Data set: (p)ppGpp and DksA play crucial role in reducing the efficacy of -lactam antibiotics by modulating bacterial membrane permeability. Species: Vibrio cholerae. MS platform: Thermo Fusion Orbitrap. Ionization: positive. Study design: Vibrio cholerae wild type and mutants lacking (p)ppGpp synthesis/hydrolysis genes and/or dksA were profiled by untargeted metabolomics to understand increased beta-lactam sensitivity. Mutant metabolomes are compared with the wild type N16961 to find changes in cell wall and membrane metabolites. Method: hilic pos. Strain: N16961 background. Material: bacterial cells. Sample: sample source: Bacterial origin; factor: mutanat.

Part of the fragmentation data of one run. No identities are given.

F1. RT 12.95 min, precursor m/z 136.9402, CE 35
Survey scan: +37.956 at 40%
MZ         Abundance
50.9800    360
81.0702    999
95.0859    539

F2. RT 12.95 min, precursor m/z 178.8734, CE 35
MZ         Abundance
88.0218    834
96.9175    556
149.9914   663
149.9984   874
150.0050   864
150.0121   558
176.1252   586
178.8742   999

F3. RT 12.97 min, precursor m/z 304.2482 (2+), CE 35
MZ         Abundance
50.7656    58
51.8289    51
53.2706    50
55.5814    50
58.5418    53
62.1253    58
64.4946    49
67.9014    53
69.0703    536
76.7826    57
89.6029    52
91.8116    55
94.9300    54
104.6761   51
111.1174   999
112.8962   178
141.5697   54
178.9970   57
199.1703   273
222.4363   72
285.2244   58
378.1118   56

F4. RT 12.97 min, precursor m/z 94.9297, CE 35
MZ         Abundance
50.5321    886
57.0433    999
65.7557    930
71.1426    974
94.9300    944

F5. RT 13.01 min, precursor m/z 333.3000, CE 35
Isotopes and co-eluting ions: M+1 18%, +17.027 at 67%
MZ         Abundance
59.0494    997
71.0859    647
149.9671   884
149.9809   999
149.9950   759
158.8637   593
161.1548   632
176.8759   724

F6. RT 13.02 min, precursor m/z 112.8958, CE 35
MZ         Abundance
52.3651    751
54.5152    744
68.7130    921
69.1909    891
74.1238    791
75.1715    743
90.5680    890
112.8964   999

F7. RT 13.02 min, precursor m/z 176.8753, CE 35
MZ         Abundance
50.6739    181
51.1853    158
91.8517    137
92.7835    154
96.7915    147
136.3060   143
150.7682   142
170.9779   137
176.8757   999

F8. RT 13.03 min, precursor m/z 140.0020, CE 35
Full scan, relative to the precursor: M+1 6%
MZ         Abundance
51.7487    338
55.5034    365
69.0338    999
98.1352    358
104.7213   404
112.7738   343
125.9275   367

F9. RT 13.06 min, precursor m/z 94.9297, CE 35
MZ         Abundance
54.3666    779
60.1603    688
62.8184    766
66.1043    788
67.8858    793
69.8568    717
70.1208    779
82.1217    999
84.6155    867

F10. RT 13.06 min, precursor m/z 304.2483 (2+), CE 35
MZ         Abundance
51.5495    45
66.1787    52
67.8439    50
69.0703    661
111.1174   999
112.8961   170
158.5048   53
192.5353   58
193.2186   48
193.3222   47
199.1699   212
277.6188   55
485.2079   50

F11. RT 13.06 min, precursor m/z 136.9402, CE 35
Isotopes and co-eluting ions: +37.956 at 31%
MZ         Abundance
64.0090    326
81.0701    999

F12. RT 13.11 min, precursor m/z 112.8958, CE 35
MZ         Abundance
61.9422    566
83.8819    660
112.8962   999

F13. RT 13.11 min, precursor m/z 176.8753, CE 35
MZ         Abundance
70.0448    141
82.8699    135
89.8971    150
176.8759   999

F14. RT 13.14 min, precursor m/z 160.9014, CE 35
MZ         Abundance
57.0696    463
96.8662    498
111.0363   598
160.9017   999

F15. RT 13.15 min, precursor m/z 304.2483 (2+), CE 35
MZ         Abundance
52.5242    56
63.8514    49
69.0703    682
95.3068    49
98.3769    55
105.6372   46
106.0349   52
111.1173   999
112.8960   132
118.4903   53
119.6292   54
128.6392   52
138.8551   46
184.3285   59
199.1700   200
234.5430   54
241.0116   54
248.7455   52
288.6611   48
385.5276   59
406.6394   51
498.7422   52

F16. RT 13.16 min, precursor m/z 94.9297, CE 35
MZ         Abundance
59.7406    999
69.4394    822
77.7571    932
91.7206    886

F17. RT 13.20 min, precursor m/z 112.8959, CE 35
MZ         Abundance
53.0085    892
54.4619    806
81.8166    975
82.4545    831
88.6369    999

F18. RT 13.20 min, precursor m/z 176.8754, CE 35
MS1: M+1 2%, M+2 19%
MZ         Abundance
53.0344    168
57.0335    166
105.0854   183
176.8759   999

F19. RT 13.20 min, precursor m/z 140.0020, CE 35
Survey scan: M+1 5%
MZ         Abundance
57.0343    412
69.0338    999

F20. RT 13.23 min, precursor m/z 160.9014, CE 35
MZ         Abundance
53.8056    433
60.3946    470
60.6111    449
63.2981    421
64.8386    562
72.5035    470
84.9934    425
160.9019   999

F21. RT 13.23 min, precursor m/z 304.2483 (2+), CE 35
MZ         Abundance
51.5634    57
55.0545    58
66.1760    55
66.2085    54
69.0703    739
72.2557    54
97.0425    53
101.7151   60
102.6070   55
111.1174   999
112.8961   177
114.8934   107
130.4286   55
138.6716   62
199.1701   265
219.8185   53
247.0733   59
255.0998   52
339.8421   60
464.7012   64
563.5336   54
602.3486   53

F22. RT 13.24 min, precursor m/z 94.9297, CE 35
MZ         Abundance
52.0618    784
52.5571    747
52.6193    830
54.7027    938
57.1864    884
64.2642    882
73.9153    797
81.7765    999
82.7566    891

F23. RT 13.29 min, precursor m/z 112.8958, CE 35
MZ         Abundance
78.3383    824
78.5760    760
82.6562    738
87.6889    727
107.3856   850
112.8962   999

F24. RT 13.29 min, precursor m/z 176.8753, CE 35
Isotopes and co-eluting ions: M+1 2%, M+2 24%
MZ         Abundance
123.0873   125
127.0912   127
136.1715   134
158.9606   155
166.0475   155
176.8759   999

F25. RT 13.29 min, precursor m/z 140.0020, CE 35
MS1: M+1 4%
MZ         Abundance
50.5500    389
53.7419    333
63.3948    330
69.0338    999
82.2069    334
99.0135    339
106.6816   321
110.6854   332
138.2789   326

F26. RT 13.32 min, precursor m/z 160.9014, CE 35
MZ         Abundance
52.3959    486
61.6273    487
62.3784    468
65.3147    467
142.0303   451
160.9020   999

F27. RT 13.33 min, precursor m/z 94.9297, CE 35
MZ         Abundance
52.1309    872
59.4500    999
63.0112    757
67.3019    688
78.3224    697
94.9299    768

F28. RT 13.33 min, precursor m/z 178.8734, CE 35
MZ         Abundance
65.4097    639
80.8746    639
82.0859    596
106.5181   591
141.5762   593
178.8737   999

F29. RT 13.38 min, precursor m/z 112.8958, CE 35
MZ         Abundance
84.7270    618
98.3368    669
112.8963   999

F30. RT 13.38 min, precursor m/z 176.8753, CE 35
MZ         Abundance
51.7731    149
54.3161    147
54.8015    152
56.7401    157
59.2699    160
64.0684    156
64.2546    149
64.8630    177
77.7133    158
83.2209    154
127.6860   161
132.3420   150
176.8759   999

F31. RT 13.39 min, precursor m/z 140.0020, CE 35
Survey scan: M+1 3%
MZ         Abundance
57.0683    483
57.8074    496
59.6235    572
67.8015    571
67.8336    518
69.0337    999
72.1495    533

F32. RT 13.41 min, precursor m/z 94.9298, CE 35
MZ         Abundance
51.1728    887
61.8187    999
64.6887    873
76.8278    859
85.7026    965
92.4728    935

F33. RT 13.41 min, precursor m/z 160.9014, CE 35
MZ         Abundance
51.9378    357
58.5581    383
71.1050    462
79.7876    392
82.2551    421
89.3033    414
93.7502    451
112.2566   396
160.9021   999

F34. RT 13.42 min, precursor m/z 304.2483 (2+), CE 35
MZ         Abundance
51.3891    45
54.2257    51
56.6542    42
61.1619    48
65.8860    54
68.4987    44
69.0703    653
76.8708    43
83.0954    42
85.8641    49
88.9429    45
95.7707    47
109.9677   44
111.1174   999
112.8961   129
114.8937   61
138.0385   46
155.0708   46
164.8544   45
199.1701   219
201.0088   53
244.1270   47

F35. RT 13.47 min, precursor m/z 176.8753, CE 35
MZ         Abundance
71.0875    141
101.1283   177
114.0878   164
146.9039   177
148.1334   160
176.8757   999

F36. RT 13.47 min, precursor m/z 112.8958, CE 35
MZ         Abundance
59.4579    900
63.7031    787
64.7185    856
64.8085    821
81.7391    908
87.3387    999
105.5922   958

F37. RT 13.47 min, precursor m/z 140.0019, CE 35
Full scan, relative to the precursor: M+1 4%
MZ         Abundance
57.0487    370
69.0338    999
90.9419    285
94.1254    258

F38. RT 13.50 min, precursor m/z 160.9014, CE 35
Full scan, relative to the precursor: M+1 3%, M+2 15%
MZ         Abundance
60.8885    590
96.1342    575
112.1329   557
142.1759   540
160.9021   999

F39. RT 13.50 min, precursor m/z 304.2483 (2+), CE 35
MZ         Abundance
55.0544    43
65.9040    40
69.0703    613
74.5110    39
78.7902    47
82.0254    40
85.0725    41
94.9414    44
95.4222    44
111.1174   999
112.8961   138
137.2204   42
137.2775   41
144.5172   58
168.7160   41
171.1761   43
179.2807   46
199.1700   207
309.6162   42
379.8063   50
405.2603   49
528.1509   48

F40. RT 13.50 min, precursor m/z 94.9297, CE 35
MZ         Abundance
51.2818    999
53.8866    936
54.9759    805
55.7140    870
60.6501    767
61.2532    783
71.0303    887
79.3575    767
81.6293    835
81.8537    985
86.4333    737

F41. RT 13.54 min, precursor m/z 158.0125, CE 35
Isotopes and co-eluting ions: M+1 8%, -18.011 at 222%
MZ         Abundance
73.0661    843
98.9758    999
120.0172   670

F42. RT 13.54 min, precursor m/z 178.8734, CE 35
MZ         Abundance
84.8855    538
88.0219    999
90.9262    600
115.9889   600

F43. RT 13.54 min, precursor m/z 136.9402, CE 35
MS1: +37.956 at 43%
MZ         Abundance
52.9219    400
62.0088    436
81.0702    999

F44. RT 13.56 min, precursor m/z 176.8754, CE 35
MZ         Abundance
60.0569    143
122.9951   178
165.9477   156
176.8761   999

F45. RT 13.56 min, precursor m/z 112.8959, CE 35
MZ         Abundance
50.5001    999
57.2200    846
67.4478    815
76.1399    876
112.8964   916

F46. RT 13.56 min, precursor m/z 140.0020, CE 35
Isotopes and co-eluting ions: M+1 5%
MZ         Abundance
51.1439    347
56.5200    315
60.4243    304
62.2336    323
63.4972    315
69.0337    999
127.3521   335

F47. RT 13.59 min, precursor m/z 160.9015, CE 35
MZ         Abundance
64.9379    825
70.0811    849
133.0190   901
150.9711   926
156.0749   999
160.9018   939

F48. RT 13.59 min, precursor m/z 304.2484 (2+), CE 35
MZ         Abundance
50.3715    43
51.7359    42
69.0703    671
71.4033    45
78.5241    49
82.2995    45
88.2388    43
96.2607    43
111.1174   999
112.8961   99
114.8936   84
157.8831   52
173.5347   100
199.1698   196
227.1257   47
259.7803   49
260.3446   45
265.9973   45
343.0775   52
357.8762   48
481.8083   48
504.0398   54

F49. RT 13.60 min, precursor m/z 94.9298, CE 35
MZ         Abundance
66.6045    868
82.0611    999
87.3077    926

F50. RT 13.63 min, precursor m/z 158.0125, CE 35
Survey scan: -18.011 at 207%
MZ         Abundance
50.8050    874
53.0582    845
55.5574    869
59.5066    843
76.8090    853
77.6490    999
82.0181    880
86.3075    923
108.4365   930
122.7364   985
137.7446   881

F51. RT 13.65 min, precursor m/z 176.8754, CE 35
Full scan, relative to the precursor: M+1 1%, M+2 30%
MZ         Abundance
60.0611    147
61.0099    140
75.0611    136
75.9271    146
176.8762   999

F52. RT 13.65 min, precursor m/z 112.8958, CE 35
MZ         Abundance
53.0559    641
55.0503    598
62.0289    678
111.1473   589
112.8964   999

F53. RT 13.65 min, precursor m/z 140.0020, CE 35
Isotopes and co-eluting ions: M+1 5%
MZ         Abundance
69.0338    999
105.9966   249
125.8311   253

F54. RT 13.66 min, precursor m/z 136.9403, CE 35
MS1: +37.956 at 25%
MZ         Abundance
81.0702    999
95.0859    469
130.9375   334

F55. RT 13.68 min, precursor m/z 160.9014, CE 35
MZ         Abundance
53.4544    484
67.7944    549
74.7247    576
76.4741    504
78.2795    631
79.8013    555
79.9942    454
83.6182    569
88.4126    505
89.8433    553
90.7138    585
99.8115    488
106.3147   503
139.9007   519
160.9018   999

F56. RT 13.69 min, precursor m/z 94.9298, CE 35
MZ         Abundance
54.5435    947
64.9097    796
69.5005    999
83.6208    943
86.4632    929
91.5091    944

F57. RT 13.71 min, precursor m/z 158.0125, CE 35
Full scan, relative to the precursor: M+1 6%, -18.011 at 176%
MZ         Abundance
66.5498    510
98.9757    999
126.2023   408

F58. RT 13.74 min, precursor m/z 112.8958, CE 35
MZ         Abundance
56.2289    490
63.3486    438
65.5101    424
67.6231    489
93.7929    560
99.2430    461
107.0778   455
112.8964   999

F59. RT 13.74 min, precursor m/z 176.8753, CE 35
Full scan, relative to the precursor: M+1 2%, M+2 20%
MZ         Abundance
83.0133    170
159.0546   127
162.1135   122
168.9720   138
169.1844   132
176.8761   999

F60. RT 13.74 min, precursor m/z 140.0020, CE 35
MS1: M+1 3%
MZ         Abundance
57.1170    320
57.8571    316
62.1157    303
65.2119    286
69.0337    999
80.7787    285
90.1190    322
125.1926   321

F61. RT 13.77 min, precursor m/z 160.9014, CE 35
MZ         Abundance
58.2697    647
74.2344    604
76.1602    577
86.8791    704
98.2265    711
106.2730   591
107.1693   594
127.6073   553
151.1777   633
152.4637   618
160.9020   999

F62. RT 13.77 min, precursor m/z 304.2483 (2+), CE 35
MZ         Abundance
55.0545    61
62.1107    44
65.7045    40
69.0703    608
111.1174   999
112.8960   123
114.8933   57
199.1700   220
306.9031   43
338.9683   45
500.9322   47
602.1597   48

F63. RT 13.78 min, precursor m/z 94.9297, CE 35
MZ         Abundance
63.0083    957
63.4723    923
73.8723    999
75.6644    885
77.6304    904
